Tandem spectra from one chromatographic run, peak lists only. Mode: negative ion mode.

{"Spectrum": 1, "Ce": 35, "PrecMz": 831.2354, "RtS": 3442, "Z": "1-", "mz_array": [787.189], "intensity_array": [100]}

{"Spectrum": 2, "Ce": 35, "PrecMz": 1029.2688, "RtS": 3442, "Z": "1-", "mz_array": [513.025,559.283,816.499,835.307,865.040,943.454,985.171,1010.869], "intensity_array": [6,7,11,10,16,5,100,5]}

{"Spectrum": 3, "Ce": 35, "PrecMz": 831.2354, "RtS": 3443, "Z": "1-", "mz_array": [787.166], "intensity_array": [100]}

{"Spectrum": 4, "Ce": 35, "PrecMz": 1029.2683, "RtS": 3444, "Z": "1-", "mz_array": [527.270,605.271,617.127,679.044,865.126,968.642,985.142], "intensity_array": [3,3,3,3,3,6,100]}

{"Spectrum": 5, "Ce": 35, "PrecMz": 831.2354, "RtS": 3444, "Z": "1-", "mz_array": [655.431,656.513,787.638,788.333,813.127,814.451], "intensity_array": [5,6,32,100,2,3]}

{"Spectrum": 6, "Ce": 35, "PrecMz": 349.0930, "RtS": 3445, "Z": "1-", "mz_array": [117.054,118.990,120.952,144.960,161.105,162.989,185.008,187.103,203.121,229.132,289.197,307.168,331.253], "intensity_array": [5,39,3,100,2,40,2,7,2,3,5,4,2]}

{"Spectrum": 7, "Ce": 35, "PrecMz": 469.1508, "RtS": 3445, "mz_array": [145.004,163.092,187.053,289.154,307.203,349.216,409.197], "intensity_array": [56,33,12,2,2,100,2]}

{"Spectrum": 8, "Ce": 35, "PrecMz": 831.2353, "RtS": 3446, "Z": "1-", "mz_array": [787.212,813.466], "intensity_array": [100,2]}

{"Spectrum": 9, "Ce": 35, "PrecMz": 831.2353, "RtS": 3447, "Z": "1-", "mz_array": [301.161,608.038,613.583,655.472,746.030,769.562,784.592,787.654,788.343,802.067,813.565,814.334], "intensity_array": [2,2,3,14,3,2,2,27,100,3,5,4]}

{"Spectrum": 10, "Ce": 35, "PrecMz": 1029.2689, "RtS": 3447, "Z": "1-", "mz_array": [615.225,985.166,1011.254], "intensity_array": [2,100,2]}

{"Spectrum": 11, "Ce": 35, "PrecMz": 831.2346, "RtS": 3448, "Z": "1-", "mz_array": [656.680,787.505,788.196,813.467,814.151], "intensity_array": [2,19,100,4,2]}

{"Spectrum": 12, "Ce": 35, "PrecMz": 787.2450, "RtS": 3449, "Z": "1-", "mz_array": [269.136,587.199,605.224], "intensity_array": [9,100,11]}

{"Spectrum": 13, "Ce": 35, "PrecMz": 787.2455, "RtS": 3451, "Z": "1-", "mz_array": [269.072,587.181,605.120], "intensity_array": [8,100,9]}

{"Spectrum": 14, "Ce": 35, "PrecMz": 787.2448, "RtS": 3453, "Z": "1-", "mz_array": [269.075,587.189,605.169], "intensity_array": [8,100,9]}

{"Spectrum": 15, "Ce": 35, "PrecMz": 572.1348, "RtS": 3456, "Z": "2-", "mz_array": [269.069,427.199,471.150,472.161,495.251,524.988,527.087,539.061,551.233,587.221,605.222,606.292,629.258,673.117], "intensity_array": [5,8,47,8,5,5,9,23,6,16,100,14,11,28]}

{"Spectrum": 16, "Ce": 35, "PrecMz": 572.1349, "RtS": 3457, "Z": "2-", "mz_array": [427.266,471.155,472.098,495.199,525.065,527.071,539.060,587.157,605.190,606.273,629.367,630.959,673.029,981.036], "intensity_array": [8,55,6,6,6,9,25,14,100,11,9,6,24,5]}

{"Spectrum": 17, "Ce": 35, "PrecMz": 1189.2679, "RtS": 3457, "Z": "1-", "mz_array": [1145.087], "intensity_array": [100]}

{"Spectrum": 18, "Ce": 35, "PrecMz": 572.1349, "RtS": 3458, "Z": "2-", "mz_array": [269.159,471.139,472.117,495.093,539.045,551.255,587.197,605.183,606.144,629.210,631.161,673.121,674.169,980.883], "intensity_array": [5,37,12,5,27,5,15,100,23,9,5,24,6,5]}

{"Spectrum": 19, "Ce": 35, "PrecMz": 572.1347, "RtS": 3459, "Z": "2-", "mz_array": [269.179,427.218,471.192,472.137,473.176,495.170,539.038,551.335,587.180,605.177,606.239,629.232,631.139,673.050], "intensity_array": [5,9,53,7,5,7,21,5,15,100,9,10,6,21]}

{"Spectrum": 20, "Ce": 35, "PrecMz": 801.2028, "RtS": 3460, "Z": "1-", "mz_array": [285.202,665.138,771.177,783.193], "intensity_array": [3,16,65,100]}

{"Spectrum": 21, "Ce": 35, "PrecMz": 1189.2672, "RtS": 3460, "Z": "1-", "mz_array": [1145.081], "intensity_array": [100]}

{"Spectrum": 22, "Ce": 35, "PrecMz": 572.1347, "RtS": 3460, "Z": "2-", "mz_array": [471.146,472.163,473.211,495.143,539.036,540.098,551.371,587.144,605.189,606.214,629.195,673.003,674.077,981.002], "intensity_array": [37,11,5,6,26,5,7,14,100,25,10,23,7,5]}

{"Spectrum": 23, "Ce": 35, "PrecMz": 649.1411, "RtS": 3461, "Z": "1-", "mz_array": [415.373,417.095,516.254,517.224,545.090,546.269,547.327,587.807,589.082,605.181,611.017,616.190,630.104,631.220], "intensity_array": [2,4,4,3,5,9,3,2,5,100,3,3,4,5]}

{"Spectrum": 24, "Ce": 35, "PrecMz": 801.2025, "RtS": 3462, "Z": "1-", "mz_array": [285.114,483.345,665.253,771.095,783.287], "intensity_array": [4,3,17,69,100]}

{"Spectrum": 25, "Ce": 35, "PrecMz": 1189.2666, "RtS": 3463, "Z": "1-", "mz_array": [1145.119], "intensity_array": [100]}

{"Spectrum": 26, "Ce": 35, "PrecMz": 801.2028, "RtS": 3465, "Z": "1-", "mz_array": [285.116,665.224,771.200,783.228], "intensity_array": [3,16,65,100]}

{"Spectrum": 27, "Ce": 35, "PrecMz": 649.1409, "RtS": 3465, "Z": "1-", "mz_array": [415.192,417.136,490.562,516.266,517.304,546.234,547.239,588.174,589.204,604.636,605.280,626.787,630.181,631.186], "intensity_array": [4,3,2,5,2,6,10,4,3,10,100,3,5,5]}

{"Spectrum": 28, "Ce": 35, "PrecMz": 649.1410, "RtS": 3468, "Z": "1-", "mz_array": [272.114,415.237,417.060,516.247,517.343,546.289,547.213,563.096,567.456,587.893,589.258,605.229,630.462,631.267], "intensity_array": [3,2,3,7,2,8,12,5,3,4,3,100,5,7]}

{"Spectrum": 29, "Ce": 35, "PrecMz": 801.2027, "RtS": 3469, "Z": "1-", "mz_array": [285.078,483.139,515.284,665.235,666.178,771.255,772.232,783.150,784.200], "intensity_array": [4,2,2,20,12,44,52,80,100]}

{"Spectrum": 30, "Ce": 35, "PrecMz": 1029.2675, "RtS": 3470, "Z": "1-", "mz_array": [985.156], "intensity_array": [100]}

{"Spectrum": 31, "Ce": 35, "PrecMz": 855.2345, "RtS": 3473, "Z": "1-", "mz_array": [399.067,575.407,587.182,605.093,678.445,679.276,711.378,766.999,769.275,793.585,795.293,810.495,811.114,837.469], "intensity_array": [3,3,7,5,4,3,3,9,3,3,3,9,100,4]}

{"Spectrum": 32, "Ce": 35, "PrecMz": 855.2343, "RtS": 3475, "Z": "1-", "mz_array": [605.242,700.058,767.237,794.890,811.018,811.632,825.778,837.479], "intensity_array": [5,3,13,2,100,2,2,4]}

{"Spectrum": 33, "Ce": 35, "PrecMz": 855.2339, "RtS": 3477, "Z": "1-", "mz_array": [398.684,517.747,587.146,605.046,679.567,767.306,769.249,794.967,810.550,811.350,825.234,837.096], "intensity_array": [2,2,5,5,4,9,3,3,20,100,3,4]}

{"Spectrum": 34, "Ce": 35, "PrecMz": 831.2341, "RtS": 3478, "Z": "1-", "mz_array": [642.299,655.530,656.551,664.517,669.926,688.486,709.300,733.346,745.981,787.541,788.283,802.011,813.474,814.461], "intensity_array": [4,17,5,4,4,3,4,4,9,20,100,4,9,12]}

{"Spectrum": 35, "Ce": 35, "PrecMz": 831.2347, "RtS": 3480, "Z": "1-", "mz_array": [656.560,788.633,789.339,815.088], "intensity_array": [4,12,100,3]}

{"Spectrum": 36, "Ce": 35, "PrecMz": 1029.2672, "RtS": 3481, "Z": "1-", "mz_array": [984.678,985.290], "intensity_array": [22,100]}

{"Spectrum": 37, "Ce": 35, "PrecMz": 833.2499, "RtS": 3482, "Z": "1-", "mz_array": [587.323,656.572,770.816,789.126,814.469], "intensity_array": [3,2,2,100,3]}

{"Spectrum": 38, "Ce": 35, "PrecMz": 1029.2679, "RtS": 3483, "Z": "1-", "mz_array": [291.051,985.242], "intensity_array": [2,100]}

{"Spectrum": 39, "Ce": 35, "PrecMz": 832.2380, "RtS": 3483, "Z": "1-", "mz_array": [607.329,610.221,641.122,651.278,655.457,656.307,740.205,769.424,770.065,787.646,788.383,809.693,813.357,814.216], "intensity_array": [5,6,5,7,38,9,6,19,5,30,100,11,24,23]}

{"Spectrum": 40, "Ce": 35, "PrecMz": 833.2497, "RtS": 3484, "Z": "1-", "mz_array": [587.158,656.410,657.357,788.614,789.300,814.505], "intensity_array": [2,2,3,14,100,3]}

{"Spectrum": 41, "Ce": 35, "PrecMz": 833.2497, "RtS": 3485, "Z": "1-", "mz_array": [391.308,743.579,789.136,790.310,792.291,802.078,811.834,815.953], "intensity_array": [3,2,4,100,3,5,4,9]}

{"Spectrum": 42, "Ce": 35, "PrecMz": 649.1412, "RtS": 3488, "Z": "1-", "mz_array": [254.294,271.192,272.095,375.333,417.208,517.399,546.320,547.297,562.116,588.172,605.235,606.042,630.101,631.252], "intensity_array": [4,3,9,4,4,4,3,6,2,2,100,2,5,9]}

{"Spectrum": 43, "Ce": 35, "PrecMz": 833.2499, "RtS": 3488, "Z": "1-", "mz_array": [771.354,790.187,815.415,816.541], "intensity_array": [3,100,3,2]}

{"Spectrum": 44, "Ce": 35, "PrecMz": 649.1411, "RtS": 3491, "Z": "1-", "mz_array": [272.194,375.207,546.124,546.924,587.375,588.206,589.318,603.178,605.149,606.238,630.288,631.338], "intensity_array": [7,3,4,3,2,2,3,3,100,4,4,5]}

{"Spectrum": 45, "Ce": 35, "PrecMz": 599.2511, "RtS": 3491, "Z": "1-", "mz_array": [509.367,527.237,537.262,555.244,581.219], "intensity_array": [7,11,2,100,23]}

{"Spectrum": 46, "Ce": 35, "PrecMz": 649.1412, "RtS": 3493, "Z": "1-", "mz_array": [271.724,588.464,605.147,611.094,616.467,629.907,631.182], "intensity_array": [2,3,100,3,2,4,6]}

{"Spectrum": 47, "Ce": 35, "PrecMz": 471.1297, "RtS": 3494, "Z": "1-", "mz_array": [145.078,163.057,289.179,307.163,325.143,350.072,427.184,452.296], "intensity_array": [5,62,4,100,45,3,32,3]}

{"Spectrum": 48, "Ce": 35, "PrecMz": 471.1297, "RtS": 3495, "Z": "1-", "mz_array": [145.018,163.099,289.080,307.097,325.191,350.191,427.257,453.299], "intensity_array": [9,60,4,100,50,3,33,2]}

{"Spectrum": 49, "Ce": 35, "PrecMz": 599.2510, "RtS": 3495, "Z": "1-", "mz_array": [509.274,527.282,537.277,555.333,581.177], "intensity_array": [8,13,4,100,24]}

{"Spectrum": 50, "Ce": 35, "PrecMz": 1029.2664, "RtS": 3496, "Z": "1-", "mz_array": [821.827,854.347,986.078], "intensity_array": [3,3,100]}

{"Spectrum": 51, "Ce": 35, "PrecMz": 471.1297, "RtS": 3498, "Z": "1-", "mz_array": [145.066,163.053,289.195,307.181,325.086,427.294], "intensity_array": [7,61,3,100,53,34]}

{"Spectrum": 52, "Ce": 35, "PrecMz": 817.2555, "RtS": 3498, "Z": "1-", "mz_array": [284.169,299.081,545.168,575.074,603.377,605.180,617.059,635.139,641.590,699.459,755.607,773.271,785.306,799.419], "intensity_array": [17,37,35,12,27,18,91,19,11,17,11,100,22,35]}

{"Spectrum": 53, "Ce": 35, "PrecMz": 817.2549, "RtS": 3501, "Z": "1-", "mz_array": [284.261,299.071,329.133,545.244,563.192,587.317,617.235,635.097,637.323,640.115,757.420,773.250,785.165,798.906], "intensity_array": [38,35,19,47,13,11,66,16,12,16,13,100,14,30]}

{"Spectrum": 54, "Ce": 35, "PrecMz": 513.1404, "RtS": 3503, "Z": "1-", "mz_array": [163.053,325.131,349.206,367.119,469.250,495.227], "intensity_array": [43,4,100,3,38,3]}

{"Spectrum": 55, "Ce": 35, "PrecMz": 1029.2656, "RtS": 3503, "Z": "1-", "mz_array": [659.269,821.150,985.154], "intensity_array": [2,2,100]}

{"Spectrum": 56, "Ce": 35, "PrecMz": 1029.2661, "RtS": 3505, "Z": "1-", "mz_array": [985.140], "intensity_array": [100]}

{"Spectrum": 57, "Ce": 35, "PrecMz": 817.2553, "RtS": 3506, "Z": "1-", "mz_array": [491.350,545.123,563.137,588.296,603.124,606.304,607.346,617.115,729.071,742.445,773.329,775.280,785.531,799.433], "intensity_array": [14,21,20,16,12,11,29,31,12,17,100,17,22,40]}

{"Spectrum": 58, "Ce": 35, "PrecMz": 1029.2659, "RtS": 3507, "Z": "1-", "mz_array": [821.058,985.100], "intensity_array": [3,100]}

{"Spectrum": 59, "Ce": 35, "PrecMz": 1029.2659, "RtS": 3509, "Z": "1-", "mz_array": [545.160,721.398,985.001,986.202,1012.349], "intensity_array": [4,3,3,100,2]}

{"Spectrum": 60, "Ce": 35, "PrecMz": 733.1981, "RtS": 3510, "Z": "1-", "mz_array": [473.225,545.333,563.320,587.238,593.338,605.352,607.249,686.463,688.326,689.276,702.643,710.888,715.366,716.074], "intensity_array": [6,7,33,15,7,9,5,4,21,100,5,7,13,4]}

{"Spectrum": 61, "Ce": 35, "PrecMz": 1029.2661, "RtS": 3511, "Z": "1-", "mz_array": [986.195,998.383], "intensity_array": [100,3]}

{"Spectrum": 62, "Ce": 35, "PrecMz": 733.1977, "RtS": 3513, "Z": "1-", "mz_array": [504.319,545.225,563.331,564.269,575.006,587.191,601.431,643.281,687.858,689.176,690.291,710.793,714.254,715.280], "intensity_array": [3,5,13,3,3,3,4,3,4,100,3,3,3,7]}

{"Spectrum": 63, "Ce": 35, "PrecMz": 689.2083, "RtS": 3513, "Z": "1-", "mz_array": [587.173,605.154], "intensity_array": [100,5]}

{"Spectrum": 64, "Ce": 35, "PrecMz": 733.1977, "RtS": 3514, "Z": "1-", "mz_array": [366.060,423.435,436.235,509.376,545.710,563.410,567.478,671.536,689.517,691.000,697.512,701.448,704.226,712.250], "intensity_array": [30,32,43,32,79,54,49,28,46,32,40,38,50,100]}

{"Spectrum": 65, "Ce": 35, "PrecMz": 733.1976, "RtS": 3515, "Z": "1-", "mz_array": [509.078,545.227,563.124,587.161,588.309,597.206,601.323,686.724,687.793,689.292,696.250,703.328,714.557,715.422], "intensity_array": [2,3,10,3,3,5,2,5,4,100,3,3,2,3]}

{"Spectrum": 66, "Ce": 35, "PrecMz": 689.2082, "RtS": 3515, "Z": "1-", "mz_array": [587.159,605.254], "intensity_array": [100,5]}

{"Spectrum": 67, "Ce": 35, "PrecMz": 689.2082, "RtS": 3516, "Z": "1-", "mz_array": [587.186,588.195,605.178], "intensity_array": [100,12,4]}

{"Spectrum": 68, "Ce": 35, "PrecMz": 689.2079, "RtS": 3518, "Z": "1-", "mz_array": [587.254,605.189], "intensity_array": [100,4]}

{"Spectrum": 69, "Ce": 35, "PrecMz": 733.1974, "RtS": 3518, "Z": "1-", "mz_array": [296.932,346.163,532.971,545.128,563.111,569.053,615.129,659.739,673.868,687.760,688.849,690.157,715.482,716.305], "intensity_array": [29,33,67,52,61,46,35,84,55,25,48,100,35,82]}

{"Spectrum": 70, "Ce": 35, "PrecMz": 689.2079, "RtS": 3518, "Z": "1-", "mz_array": [587.157,588.190,605.220], "intensity_array": [100,25,5]}

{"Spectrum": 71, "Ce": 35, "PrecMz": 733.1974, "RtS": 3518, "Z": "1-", "mz_array": [355.236,399.180,525.102,559.654,561.354,588.636,630.409,644.249,647.244,649.256,673.408,690.345,691.394,704.377], "intensity_array": [24,51,22,17,18,31,30,16,36,23,22,63,32,100]}

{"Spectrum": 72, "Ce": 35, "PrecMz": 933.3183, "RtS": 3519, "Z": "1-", "mz_array": [334.142,389.289,415.152,433.180,570.272,727.307,739.321,757.269,771.338,799.140,809.278,846.377,889.245,915.449], "intensity_array": [5,5,4,2,2,5,5,100,6,11,5,12,20,4]}

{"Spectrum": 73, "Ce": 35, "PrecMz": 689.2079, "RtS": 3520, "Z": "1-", "mz_array": [587.281,588.219,605.211], "intensity_array": [100,8,3]}

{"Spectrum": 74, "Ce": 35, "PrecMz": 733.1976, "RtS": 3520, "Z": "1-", "mz_array": [416.971,457.169,537.428,558.153,559.090,587.254,653.647,672.784,675.249,688.390,690.507,691.419,703.573,716.391], "intensity_array": [26,23,44,44,24,66,61,30,36,36,54,100,33,28]}

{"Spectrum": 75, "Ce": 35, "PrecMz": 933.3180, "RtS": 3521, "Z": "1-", "mz_array": [334.255,389.187,727.263,739.358,757.270,771.383,799.239,809.267,846.426,889.235,915.407], "intensity_array": [3,4,3,6,100,5,9,4,10,18,3]}

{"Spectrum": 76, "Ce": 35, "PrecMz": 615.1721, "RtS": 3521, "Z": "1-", "mz_array": [307.178,325.058,349.139,389.373,425.246,427.266,451.163,469.170,471.150,509.324,513.251,553.189,571.270,597.144], "intensity_array": [21,11,8,6,13,38,20,100,99,21,18,28,19,13]}

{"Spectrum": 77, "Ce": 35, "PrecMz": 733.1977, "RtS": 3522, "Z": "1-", "mz_array": [393.165,531.099,563.233,565.051,572.995,587.142,641.062,647.078,655.327,676.346,689.346,691.343,702.911,717.218], "intensity_array": [20,39,14,46,30,13,26,14,15,17,20,100,27,78]}

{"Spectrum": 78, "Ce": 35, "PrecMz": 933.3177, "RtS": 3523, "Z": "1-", "mz_array": [334.293,389.319,415.139,727.402,739.274,757.251,771.320,799.182,809.267,846.397,889.271,915.370], "intensity_array": [2,4,2,3,5,100,6,9,6,5,18,2]}

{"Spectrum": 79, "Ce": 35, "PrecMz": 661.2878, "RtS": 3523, "mz_array": [504.338,545.294,569.303,585.383,601.269,611.311,629.379,643.412], "intensity_array": [6,2,3,3,6,13,100,8]}

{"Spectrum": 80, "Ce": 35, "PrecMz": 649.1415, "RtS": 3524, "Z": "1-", "mz_array": [418.363,487.254,545.607,546.256,547.106,557.127,586.017,605.266,607.193,612.576,617.377,619.418,630.276,631.169], "intensity_array": [3,5,6,17,11,4,3,100,3,3,6,3,3,11]}

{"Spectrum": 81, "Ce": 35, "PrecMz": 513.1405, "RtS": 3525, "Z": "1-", "mz_array": [163.057,349.116,367.125,469.164,491.120], "intensity_array": [45,100,15,44,3]}

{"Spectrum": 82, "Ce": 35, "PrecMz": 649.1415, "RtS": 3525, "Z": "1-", "mz_array": [313.049,476.689,486.945,546.223,547.253,555.401,563.205,587.163,588.115,589.286,604.267,605.199,630.374,631.318], "intensity_array": [4,4,7,7,8,4,5,7,4,3,7,100,4,7]}

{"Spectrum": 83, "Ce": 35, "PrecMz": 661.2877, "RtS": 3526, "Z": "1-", "mz_array": [504.318,545.183,569.309,585.239,601.236,611.270,629.220,642.740,643.401], "intensity_array": [7,3,3,4,7,12,100,2,8]}

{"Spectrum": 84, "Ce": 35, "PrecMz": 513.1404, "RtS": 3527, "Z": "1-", "mz_array": [163.059,307.144,325.136,349.083,367.120,409.166,469.196,491.162], "intensity_array": [57,2,3,100,19,3,36,4]}

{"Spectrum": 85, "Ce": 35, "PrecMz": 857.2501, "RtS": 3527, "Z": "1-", "mz_array": [587.640,813.190,839.661], "intensity_array": [2,100,3]}

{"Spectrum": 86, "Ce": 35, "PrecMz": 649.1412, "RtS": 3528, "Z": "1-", "mz_array": [546.274,547.233,587.244,588.337,589.121,604.454,605.239,613.204,630.234,631.168], "intensity_array": [9,4,3,4,3,7,100,2,7,12]}

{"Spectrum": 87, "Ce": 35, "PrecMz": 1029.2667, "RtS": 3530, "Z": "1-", "mz_array": [821.112,865.496,984.621,985.234], "intensity_array": [3,2,13,100]}

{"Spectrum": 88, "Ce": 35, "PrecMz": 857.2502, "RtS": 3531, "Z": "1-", "mz_array": [554.859,563.166,587.091,797.124,813.168,825.293,838.707,839.515], "intensity_array": [3,6,4,2,100,2,6,6]}

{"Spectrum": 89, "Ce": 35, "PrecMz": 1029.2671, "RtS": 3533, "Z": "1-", "mz_array": [985.101], "intensity_array": [100]}

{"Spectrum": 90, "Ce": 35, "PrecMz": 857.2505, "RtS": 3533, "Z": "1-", "mz_array": [545.364,587.210,605.354,606.528,813.266,838.435,839.257], "intensity_array": [3,6,2,3,100,5,6]}

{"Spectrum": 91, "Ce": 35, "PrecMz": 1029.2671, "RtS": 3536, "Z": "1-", "mz_array": [985.142,1011.267], "intensity_array": [100,2]}

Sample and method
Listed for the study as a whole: Petroselinum crispum, blank sample
Mass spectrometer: LTQ-FT (Thermo Fisher Scientific)
Run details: organism: Petroselinum crispum; treatment: greenhouse grown, 34S labeled; cultivar: Paramount; tissue: shoot
Project: LC-MS analysis of parsley
